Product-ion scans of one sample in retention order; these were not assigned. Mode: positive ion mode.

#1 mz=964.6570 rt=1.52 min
| Ion m/z | Relative intensity |
| ---: | ---: |
| 459.247 | 8 |
| 496.338 | 27 |
| 518.321 | 100 |
| 964.661 | 22 |

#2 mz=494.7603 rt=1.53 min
| Ion m/z | Relative intensity |
| ---: | ---: |
| 86.097 | 2 |
| 88.116 | 2 |
| 104.107 | 20 |
| 184.071 | 100 |
| 192.954 | 7 |
| 311.261 | 5 |
| 416.352 | 5 |
| 459.340 | 6 |
| 473.273 | 23 |
| 476.320 | 52 |
| 476.378 | 6 |
| 477.398 | 39 |
| 478.327 | 19 |

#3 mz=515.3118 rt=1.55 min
| Ion m/z | Relative intensity |
| ---: | ---: |
| 104.108 | 8 |
| 162.947 | 2 |
| 184.072 | 1 |
| 240.099 | 2 |
| 313.272 | 4 |
| 316.951 | 1 |
| 419.189 | 1 |
| 419.259 | 1 |
| 431.186 | 4 |
| 475.213 | 2 |
| 478.262 | 4 |
| 478.329 | 12 |
| 485.776 | 6 |
| 515.313 | 100 |

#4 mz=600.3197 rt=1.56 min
| Ion m/z | Relative intensity |
| ---: | ---: |
| 104.108 | 5 |
| 133.086 | 6 |
| 262.085 | 3 |
| 346.017 | 4 |
| 415.261 | 15 |
| 437.202 | 31 |
| 459.246 | 44 |
| 497.222 | 6 |
| 498.340 | 7 |
| 518.321 | 100 |
| 540.294 | 11 |
| 565.454 | 6 |
| 583.435 | 7 |
| 600.320 | 76 |

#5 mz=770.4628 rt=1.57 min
| Ion m/z | Relative intensity |
| ---: | ---: |
| 104.109 | 6 |
| 184.074 | 7 |
| 313.275 | 2 |
| 417.010 | 1 |
| 478.330 | 9 |
| 493.232 | 1 |
| 496.341 | 20 |
| 497.342 | 5 |
| 518.313 | 1 |
| 549.260 | 3 |
| 629.228 | 5 |
| 637.306 | 1 |
| 768.009 | 3 |
| 770.468 | 100 |

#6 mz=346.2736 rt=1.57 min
| Ion m/z | Relative intensity |
| ---: | ---: |
| 98.987 | 14 |
| 141.104 | 4 |
| 174.991 | 9 |
| 175.148 | 3 |
| 176.987 | 7 |
| 196.035 | 6 |
| 214.055 | 3 |
| 240.031 | 3 |
| 252.998 | 12 |
| 284.019 | 3 |
| 302.026 | 12 |
| 329.009 | 35 |
| 329.236 | 3 |
| 346.276 | 100 |

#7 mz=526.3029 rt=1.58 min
| Ion m/z | Relative intensity |
| ---: | ---: |
| 104.110 | 18 |
| 184.073 | 8 |
| 186.080 | 17 |
| 219.175 | 6 |
| 327.209 | 18 |
| 385.277 | 8 |
| 466.141 | 27 |
| 468.328 | 13 |
| 478.271 | 13 |
| 491.357 | 14 |
| 509.377 | 9 |
| 509.393 | 32 |
| 518.321 | 44 |
| 526.302 | 100 |

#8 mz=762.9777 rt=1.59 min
| Ion m/z | Relative intensity |
| ---: | ---: |
| 104.108 | 4 |
| 184.071 | 1 |
| 431.192 | 1 |
| 478.332 | 4 |
| 485.778 | 1 |
| 496.339 | 1 |
| 510.348 | 1 |
| 515.313 | 8 |
| 515.816 | 2 |
| 534.285 | 1 |
| 658.277 | 1 |
| 760.538 | 2 |
| 761.032 | 1 |
| 762.976 | 100 |

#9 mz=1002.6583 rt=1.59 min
| Ion m/z | Relative intensity |
| ---: | ---: |
| 104.107 | 1 |
| 184.074 | 1 |
| 459.250 | 2 |
| 478.328 | 2 |
| 496.339 | 16 |
| 497.338 | 1 |
| 510.354 | 2 |
| 518.320 | 10 |
| 519.329 | 1 |
| 534.296 | 1 |
| 754.990 | 1 |
| 991.666 | 49 |
| 992.670 | 10 |
| 1002.654 | 100 |

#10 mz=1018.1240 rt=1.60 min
| Ion m/z | Relative intensity |
| ---: | ---: |
| 104.108 | 2 |
| 184.074 | 15 |
| 478.329 | 4 |
| 496.337 | 35 |
| 497.343 | 10 |
| 504.347 | 1 |
| 510.359 | 2 |
| 518.319 | 2 |
| 522.355 | 26 |
| 523.359 | 10 |
| 625.469 | 1 |
| 770.469 | 2 |
| 1015.444 | 1 |
| 1018.130 | 100 |

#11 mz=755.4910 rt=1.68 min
| Ion m/z | Relative intensity |
| ---: | ---: |
| 104.108 | 9 |
| 184.073 | 14 |
| 313.274 | 3 |
| 459.246 | 25 |
| 460.251 | 10 |
| 478.328 | 10 |
| 479.340 | 3 |
| 496.338 | 84 |
| 497.342 | 41 |
| 498.345 | 5 |
| 518.320 | 100 |
| 519.325 | 48 |
| 520.332 | 5 |
| 755.491 | 87 |

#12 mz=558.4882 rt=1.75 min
| Ion m/z | Relative intensity |
| ---: | ---: |
| 97.100 | 3 |
| 133.103 | 4 |
| 161.131 | 3 |
| 189.163 | 11 |
| 207.174 | 13 |
| 225.184 | 9 |
| 245.225 | 11 |
| 263.237 | 19 |
| 281.247 | 100 |
| 299.259 | 23 |
| 317.268 | 56 |
| 505.426 | 17 |
| 523.436 | 34 |
| 541.445 | 35 |

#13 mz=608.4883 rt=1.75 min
| Ion m/z | Relative intensity |
| ---: | ---: |
| 184.076 | 13 |
| 279.230 | 32 |
| 401.335 | 6 |
| 459.348 | 8 |
| 461.366 | 7 |
| 477.351 | 7 |
| 509.432 | 6 |
| 522.347 | 6 |
| 537.431 | 14 |
| 545.465 | 6 |
| 555.446 | 36 |
| 573.452 | 84 |
| 591.458 | 100 |
| 608.486 | 50 |

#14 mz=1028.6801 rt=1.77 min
| Ion m/z | Relative intensity |
| ---: | ---: |
| 184.074 | 1 |
| 496.342 | 4 |
| 501.242 | 1 |
| 518.315 | 2 |
| 522.350 | 10 |
| 523.357 | 2 |
| 544.341 | 9 |
| 545.340 | 2 |
| 560.305 | 8 |
| 1013.614 | 1 |
| 1013.672 | 2 |
| 1017.688 | 8 |
| 1018.698 | 2 |
| 1028.672 | 100 |

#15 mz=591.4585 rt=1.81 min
| Ion m/z | Relative intensity |
| ---: | ---: |
| 279.234 | 4 |
| 311.226 | 2 |
| 443.357 | 2 |
| 451.741 | 2 |
| 459.350 | 2 |
| 463.345 | 4 |
| 531.343 | 2 |
| 537.432 | 3 |
| 555.439 | 7 |
| 556.433 | 2 |
| 573.430 | 4 |
| 573.454 | 12 |
| 574.461 | 2 |
| 591.457 | 100 |

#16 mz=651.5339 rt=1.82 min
| Ion m/z | Relative intensity |
| ---: | ---: |
| 58.888 | 8 |
| 59.064 | 100 |
| 184.071 | 29 |
| 185.073 | 11 |
| 261.108 | 13 |
| 337.210 | 19 |
| 349.216 | 20 |
| 355.215 | 7 |
| 371.210 | 10 |
| 522.365 | 9 |
| 523.350 | 18 |
| 616.428 | 20 |
| 633.514 | 33 |

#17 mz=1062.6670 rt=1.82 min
| Ion m/z | Relative intensity |
| ---: | ---: |
| 485.259 | 2 |
| 496.328 | 1 |
| 522.354 | 19 |
| 542.327 | 2 |
| 544.338 | 18 |
| 545.338 | 2 |
| 546.350 | 2 |
| 594.349 | 1 |
| 801.992 | 1 |
| 802.508 | 1 |
| 978.544 | 2 |
| 1026.583 | 2 |
| 1059.289 | 1 |
| 1062.674 | 100 |

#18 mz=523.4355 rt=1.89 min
| Ion m/z | Relative intensity |
| ---: | ---: |
| 86.097 | 5 |
| 104.108 | 22 |
| 105.111 | 5 |
| 125.000 | 7 |
| 166.063 | 3 |
| 184.073 | 100 |
| 185.077 | 31 |
| 258.110 | 3 |
| 340.292 | 6 |
| 446.275 | 3 |
| 505.348 | 57 |
| 521.698 | 4 |

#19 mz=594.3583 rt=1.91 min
| Ion m/z | Relative intensity |
| ---: | ---: |
| 104.106 | 2 |
| 184.074 | 15 |
| 449.360 | 2 |
| 478.267 | 2 |
| 523.443 | 1 |
| 534.296 | 1 |
| 534.354 | 1 |
| 535.279 | 13 |
| 541.454 | 4 |
| 558.466 | 5 |
| 559.473 | 18 |
| 576.470 | 10 |
| 577.479 | 3 |
| 594.364 | 100 |

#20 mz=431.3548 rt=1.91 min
| Ion m/z | Relative intensity |
| ---: | ---: |
| 133.099 | 7 |
| 145.099 | 8 |
| 231.139 | 8 |
| 251.188 | 10 |
| 271.203 | 8 |
| 279.233 | 6 |
| 289.212 | 7 |
| 311.195 | 9 |
| 319.261 | 9 |
| 347.281 | 10 |
| 371.331 | 7 |
| 389.335 | 10 |
| 403.364 | 32 |
| 413.343 | 100 |

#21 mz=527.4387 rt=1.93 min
| Ion m/z | Relative intensity |
| ---: | ---: |
| 59.063 | 15 |
| 104.107 | 5 |
| 184.074 | 3 |
| 186.072 | 3 |
| 339.296 | 4 |
| 468.282 | 15 |
| 473.261 | 8 |
| 476.304 | 3 |
| 491.386 | 3 |
| 492.355 | 3 |
| 504.344 | 4 |
| 510.419 | 2 |
| 522.355 | 7 |
| 527.438 | 100 |

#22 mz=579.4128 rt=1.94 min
| Ion m/z | Relative intensity |
| ---: | ---: |
| 59.064 | 25 |
| 184.073 | 21 |
| 299.148 | 19 |
| 355.217 | 43 |
| 407.380 | 12 |
| 419.351 | 19 |
| 458.223 | 13 |
| 478.285 | 20 |
| 480.343 | 92 |
| 519.249 | 26 |
| 519.355 | 14 |
| 521.348 | 38 |
| 561.375 | 25 |
| 561.485 | 100 |

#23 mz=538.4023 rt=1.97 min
| Ion m/z | Relative intensity |
| ---: | ---: |
| 104.107 | 5 |
| 184.071 | 4 |
| 223.172 | 4 |
| 279.233 | 8 |
| 405.373 | 9 |
| 419.393 | 6 |
| 457.414 | 5 |
| 467.387 | 20 |
| 478.184 | 6 |
| 480.345 | 100 |
| 485.401 | 17 |
| 503.410 | 66 |
| 521.422 | 64 |
| 532.338 | 6 |

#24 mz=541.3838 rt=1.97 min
| Ion m/z | Relative intensity |
| ---: | ---: |
| 104.108 | 3 |
| 225.184 | 3 |
| 469.401 | 4 |
| 470.407 | 7 |
| 482.368 | 5 |
| 483.362 | 35 |
| 487.410 | 3 |
| 488.414 | 9 |
| 505.427 | 21 |
| 506.429 | 20 |
| 523.383 | 3 |
| 523.438 | 18 |
| 524.436 | 12 |
| 541.387 | 100 |

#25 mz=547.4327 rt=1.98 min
| Ion m/z | Relative intensity |
| ---: | ---: |
| 104.107 | 2 |
| 184.074 | 9 |
| 267.213 | 6 |
| 323.272 | 7 |
| 342.308 | 4 |
| 415.321 | 2 |
| 433.336 | 2 |
| 443.318 | 29 |
| 469.301 | 2 |
| 487.312 | 46 |
| 488.277 | 12 |
| 529.334 | 6 |
| 529.426 | 16 |
| 547.438 | 100 |

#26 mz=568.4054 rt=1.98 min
| Ion m/z | Relative intensity |
| ---: | ---: |
| 104.108 | 3 |
| 184.073 | 13 |
| 492.344 | 6 |
| 510.356 | 100 |
| 568.407 | 14 |

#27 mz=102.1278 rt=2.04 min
| Ion m/z | Relative intensity |
| ---: | ---: |
| 60.048 | 67 |
| 60.085 | 29 |
| 102.130 | 100 |

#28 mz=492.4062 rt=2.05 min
| Ion m/z | Relative intensity |
| ---: | ---: |
| 195.136 | 8 |
| 223.170 | 14 |
| 233.193 | 10 |
| 251.048 | 10 |
| 251.202 | 92 |
| 307.106 | 9 |
| 363.172 | 30 |
| 415.355 | 11 |
| 419.239 | 23 |
| 433.272 | 13 |
| 439.356 | 29 |
| 457.368 | 22 |
| 475.293 | 41 |
| 475.378 | 100 |

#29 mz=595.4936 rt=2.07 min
| Ion m/z | Relative intensity |
| ---: | ---: |
| 184.073 | 4 |
| 279.229 | 5 |
| 375.362 | 5 |
| 391.356 | 8 |
| 405.372 | 12 |
| 435.346 | 9 |
| 463.377 | 7 |
| 508.375 | 8 |
| 535.357 | 4 |
| 541.460 | 6 |
| 559.469 | 48 |
| 560.473 | 17 |
| 577.479 | 100 |
| 595.488 | 63 |

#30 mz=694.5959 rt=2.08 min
| Ion m/z | Relative intensity |
| ---: | ---: |
| 100.113 | 15 |
| 184.072 | 7 |
| 511.335 | 2 |
| 573.431 | 2 |
| 574.419 | 8 |
| 577.473 | 2 |
| 577.497 | 2 |
| 579.533 | 11 |
| 595.500 | 2 |
| 633.430 | 2 |
| 634.442 | 33 |
| 635.329 | 2 |
| 677.500 | 2 |
| 694.595 | 100 |

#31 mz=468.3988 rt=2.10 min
| Ion m/z | Relative intensity |
| ---: | ---: |
| 133.092 | 7 |
| 283.177 | 18 |
| 321.269 | 5 |
| 327.291 | 18 |
| 389.352 | 6 |
| 391.357 | 22 |
| 397.350 | 18 |
| 405.371 | 15 |
| 415.356 | 100 |
| 433.367 | 94 |
| 450.306 | 8 |
| 450.359 | 5 |
| 451.375 | 41 |
| 468.393 | 64 |

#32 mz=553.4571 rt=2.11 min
| Ion m/z | Relative intensity |
| ---: | ---: |
| 59.064 | 100 |
| 296.199 | 30 |
| 333.184 | 13 |
| 419.184 | 19 |
| 493.269 | 28 |
| 493.314 | 16 |
| 499.462 | 18 |
| 518.329 | 12 |
| 518.406 | 17 |
| 518.422 | 70 |
| 530.349 | 13 |
| 535.363 | 13 |
| 535.441 | 57 |
| 536.397 | 31 |

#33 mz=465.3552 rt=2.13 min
| Ion m/z | Relative intensity |
| ---: | ---: |
| 59.063 | 8 |
| 293.305 | 35 |
| 311.315 | 27 |
| 345.210 | 100 |
| 345.237 | 13 |
| 391.286 | 26 |
| 405.229 | 26 |
| 411.316 | 11 |
| 429.331 | 26 |
| 430.331 | 15 |
| 447.302 | 25 |
| 447.333 | 11 |
| 447.356 | 17 |
| 465.353 | 100 |

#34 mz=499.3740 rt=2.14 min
| Ion m/z | Relative intensity |
| ---: | ---: |
| 231.194 | 7 |
| 335.185 | 3 |
| 373.972 | 4 |
| 379.202 | 6 |
| 418.362 | 3 |
| 422.377 | 2 |
| 439.204 | 3 |
| 439.297 | 2 |
| 440.276 | 5 |
| 441.347 | 2 |
| 445.404 | 4 |
| 446.372 | 7 |
| 481.419 | 3 |
| 499.369 | 100 |

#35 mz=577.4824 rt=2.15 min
| Ion m/z | Relative intensity |
| ---: | ---: |
| 139.111 | 1 |
| 185.118 | 2 |
| 279.235 | 1 |
| 357.348 | 1 |
| 375.355 | 2 |
| 391.354 | 5 |
| 405.373 | 2 |
| 435.350 | 3 |
| 463.377 | 2 |
| 517.342 | 2 |
| 523.453 | 2 |
| 541.451 | 4 |
| 559.472 | 24 |
| 577.482 | 100 |

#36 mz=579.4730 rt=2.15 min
| Ion m/z | Relative intensity |
| ---: | ---: |
| 59.065 | 4 |
| 184.072 | 4 |
| 281.143 | 4 |
| 301.212 | 15 |
| 323.193 | 3 |
| 415.352 | 3 |
| 421.270 | 4 |
| 421.358 | 3 |
| 519.333 | 16 |
| 521.347 | 7 |
| 543.469 | 3 |
| 561.384 | 5 |
| 561.486 | 42 |
| 579.481 | 100 |

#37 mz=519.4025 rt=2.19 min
| Ion m/z | Relative intensity |
| ---: | ---: |
| 104.108 | 7 |
| 105.110 | 2 |
| 146.981 | 6 |
| 239.163 | 6 |
| 313.279 | 4 |
| 314.279 | 7 |
| 347.293 | 2 |
| 459.249 | 14 |
| 460.251 | 100 |
| 465.376 | 2 |
| 483.380 | 2 |
| 501.390 | 10 |
| 502.404 | 3 |
| 519.400 | 88 |

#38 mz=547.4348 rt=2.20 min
| Ion m/z | Relative intensity |
| ---: | ---: |
| 86.098 | 2 |
| 104.107 | 2 |
| 146.982 | 23 |
| 147.985 | 2 |
| 341.304 | 9 |
| 342.309 | 31 |
| 487.280 | 18 |
| 488.283 | 100 |
| 545.615 | 2 |

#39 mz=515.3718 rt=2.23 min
| Ion m/z | Relative intensity |
| ---: | ---: |
| 237.144 | 1 |
| 247.167 | 13 |
| 265.177 | 20 |
| 273.183 | 13 |
| 291.193 | 8 |
| 395.252 | 3 |
| 411.170 | 2 |
| 434.412 | 2 |
| 452.424 | 1 |
| 456.316 | 2 |
| 462.411 | 3 |
| 497.349 | 3 |
| 498.417 | 3 |
| 515.371 | 100 |

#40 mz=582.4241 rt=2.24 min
| Ion m/z | Relative intensity |
| ---: | ---: |
| 184.073 | 30 |
| 506.362 | 5 |
| 524.371 | 100 |
| 582.423 | 15 |

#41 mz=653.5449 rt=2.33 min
| Ion m/z | Relative intensity |
| ---: | ---: |
| 59.064 | 11 |
| 184.074 | 1 |
| 524.368 | 1 |
| 653.545 | 100 |

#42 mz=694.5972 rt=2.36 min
| Ion m/z | Relative intensity |
| ---: | ---: |
| 100.112 | 12 |
| 184.075 | 4 |
| 279.228 | 2 |
| 361.235 | 1 |
| 524.370 | 2 |
| 559.459 | 2 |
| 579.536 | 21 |
| 616.438 | 1 |
| 633.445 | 2 |
| 634.314 | 2 |
| 634.445 | 40 |
| 659.498 | 1 |
| 677.490 | 1 |
| 694.595 | 100 |

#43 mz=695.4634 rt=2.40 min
| Ion m/z | Relative intensity |
| ---: | ---: |
| 104.110 | 11 |
| 203.005 | 4 |
| 262.084 | 5 |
| 447.216 | 5 |
| 487.275 | 5 |
| 554.336 | 100 |
| 554.835 | 31 |
| 562.320 | 8 |
| 580.534 | 5 |
| 605.184 | 8 |
| 605.206 | 9 |
| 635.454 | 6 |
| 664.274 | 7 |
| 695.461 | 31 |

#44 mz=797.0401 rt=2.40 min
| Ion m/z | Relative intensity |
| ---: | ---: |
| 104.108 | 6 |
| 184.075 | 10 |
| 487.281 | 25 |
| 488.270 | 3 |
| 506.360 | 10 |
| 524.370 | 81 |
| 525.373 | 10 |
| 546.354 | 100 |
| 547.358 | 14 |
| 785.421 | 2 |
| 797.034 | 49 |

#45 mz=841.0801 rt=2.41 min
| Ion m/z | Relative intensity |
| ---: | ---: |
| 104.110 | 4 |
| 184.075 | 8 |
| 487.276 | 4 |
| 506.357 | 4 |
| 507.364 | 3 |
| 524.368 | 100 |
| 525.372 | 41 |
| 526.382 | 5 |
| 543.344 | 32 |
| 543.848 | 32 |
| 544.342 | 3 |
| 546.358 | 13 |
| 547.357 | 14 |
| 841.087 | 11 |

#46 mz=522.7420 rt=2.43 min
| Ion m/z | Relative intensity |
| ---: | ---: |
| 104.105 | 14 |
| 136.931 | 7 |
| 184.073 | 100 |
| 192.959 | 6 |
| 264.204 | 7 |
| 459.206 | 23 |
| 459.231 | 17 |
| 460.225 | 17 |
| 469.409 | 7 |
| 501.288 | 5 |
| 504.349 | 39 |
| 504.410 | 19 |
| 505.435 | 21 |
| 507.357 | 8 |

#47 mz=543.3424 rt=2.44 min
| Ion m/z | Relative intensity |
| ---: | ---: |
| 104.107 | 9 |
| 162.949 | 2 |
| 240.099 | 1 |
| 323.228 | 1 |
| 341.302 | 4 |
| 373.195 | 1 |
| 447.284 | 2 |
| 459.219 | 4 |
| 503.237 | 2 |
| 506.288 | 4 |
| 506.361 | 13 |
| 513.804 | 5 |
| 541.619 | 2 |
| 543.344 | 100 |

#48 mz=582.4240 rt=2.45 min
| Ion m/z | Relative intensity |
| ---: | ---: |
| 104.109 | 2 |
| 184.074 | 12 |
| 506.359 | 8 |
| 524.371 | 100 |
| 582.423 | 11 |

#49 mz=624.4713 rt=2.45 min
| Ion m/z | Relative intensity |
| ---: | ---: |
| 104.110 | 3 |
| 184.073 | 11 |
| 506.364 | 4 |
| 507.352 | 3 |
| 524.370 | 100 |
| 525.369 | 53 |
| 562.311 | 4 |
| 564.314 | 3 |
| 571.465 | 3 |
| 589.471 | 3 |
| 624.464 | 8 |

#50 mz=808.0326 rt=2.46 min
| Ion m/z | Relative intensity |
| ---: | ---: |
| 487.281 | 26 |
| 546.352 | 100 |
| 547.356 | 14 |
| 808.028 | 21 |

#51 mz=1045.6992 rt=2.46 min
| Ion m/z | Relative intensity |
| ---: | ---: |
| 184.075 | 1 |
| 506.364 | 2 |
| 522.362 | 5 |
| 524.372 | 39 |
| 525.380 | 7 |
| 546.349 | 4 |
| 548.362 | 1 |
| 805.008 | 1 |
| 805.032 | 4 |
| 805.514 | 2 |
| 982.577 | 4 |
| 1027.602 | 3 |
| 1043.573 | 1 |
| 1045.701 | 100 |

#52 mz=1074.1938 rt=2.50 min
| Ion m/z | Relative intensity |
| ---: | ---: |
| 104.108 | 1 |
| 184.072 | 1 |
| 487.274 | 1 |
| 524.372 | 14 |
| 525.374 | 4 |
| 546.354 | 8 |
| 547.363 | 2 |
| 548.369 | 1 |
| 550.385 | 5 |
| 551.388 | 2 |
| 805.028 | 2 |
| 1027.684 | 1 |
| 1056.718 | 1 |
| 1074.194 | 100 |

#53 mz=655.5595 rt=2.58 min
| Ion m/z | Relative intensity |
| ---: | ---: |
| 59.063 | 10 |
| 526.182 | 4 |
| 581.241 | 4 |
| 582.246 | 20 |
| 638.308 | 63 |
| 655.560 | 100 |

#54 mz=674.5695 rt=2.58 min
| Ion m/z | Relative intensity |
| ---: | ---: |
| 100.113 | 14 |
| 184.075 | 4 |
| 267.125 | 2 |
| 323.185 | 2 |
| 433.185 | 2 |
| 471.236 | 1 |
| 489.244 | 1 |
| 527.308 | 2 |
| 545.312 | 3 |
| 557.458 | 1 |
| 575.460 | 3 |
| 614.419 | 12 |
| 657.437 | 1 |
| 674.570 | 100 |

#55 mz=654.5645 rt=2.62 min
| Ion m/z | Relative intensity |
| ---: | ---: |
| 59.063 | 2 |
| 337.023 | 2 |
| 393.085 | 2 |
| 525.183 | 9 |
| 581.239 | 39 |
| 637.303 | 100 |

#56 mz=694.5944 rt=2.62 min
| Ion m/z | Relative intensity |
| ---: | ---: |
| 100.113 | 11 |
| 184.073 | 1 |
| 279.230 | 2 |
| 297.242 | 1 |
| 413.258 | 2 |
| 511.387 | 1 |
| 546.254 | 1 |
| 559.474 | 1 |
| 579.534 | 10 |
| 595.502 | 1 |
| 634.442 | 11 |
| 636.459 | 1 |
| 677.391 | 4 |
| 694.596 | 100 |

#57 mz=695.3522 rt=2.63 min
| Ion m/z | Relative intensity |
| ---: | ---: |
| 59.064 | 7 |
| 100.115 | 4 |
| 101.118 | 1 |
| 319.192 | 1 |
| 355.210 | 1 |
| 579.534 | 1 |
| 580.539 | 2 |
| 635.261 | 1 |
| 635.381 | 3 |
| 635.456 | 21 |
| 637.456 | 1 |
| 678.396 | 1 |
| 693.158 | 1 |
| 695.359 | 100 |

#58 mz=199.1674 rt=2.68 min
| Ion m/z | Relative intensity |
| ---: | ---: |
| 55.058 | 24 |
| 98.963 | 22 |
| 98.981 | 16 |
| 115.051 | 18 |
| 116.950 | 18 |
| 121.104 | 15 |
| 126.971 | 23 |
| 129.104 | 12 |
| 139.087 | 19 |
| 157.099 | 53 |
| 157.977 | 100 |
| 163.145 | 43 |
| 180.980 | 28 |
| 181.162 | 41 |

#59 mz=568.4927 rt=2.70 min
| Ion m/z | Relative intensity |
| ---: | ---: |
| 280.224 | 4 |
| 293.250 | 5 |
| 417.377 | 4 |
| 465.235 | 4 |
| 487.442 | 5 |
| 497.429 | 17 |
| 505.419 | 10 |
| 515.448 | 37 |
| 523.434 | 8 |
| 533.386 | 4 |
| 533.451 | 100 |
| 550.379 | 6 |
| 551.469 | 54 |
| 568.489 | 39 |

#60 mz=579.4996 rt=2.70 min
| Ion m/z | Relative intensity |
| ---: | ---: |
| 59.065 | 11 |
| 171.101 | 7 |
| 245.229 | 6 |
| 263.234 | 7 |
| 293.245 | 7 |
| 391.386 | 6 |
| 419.387 | 9 |
| 435.375 | 11 |
| 519.393 | 10 |
| 525.472 | 13 |
| 543.471 | 27 |
| 544.479 | 7 |
| 561.481 | 100 |
| 561.503 | 38 |

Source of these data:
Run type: pooled QC
Title: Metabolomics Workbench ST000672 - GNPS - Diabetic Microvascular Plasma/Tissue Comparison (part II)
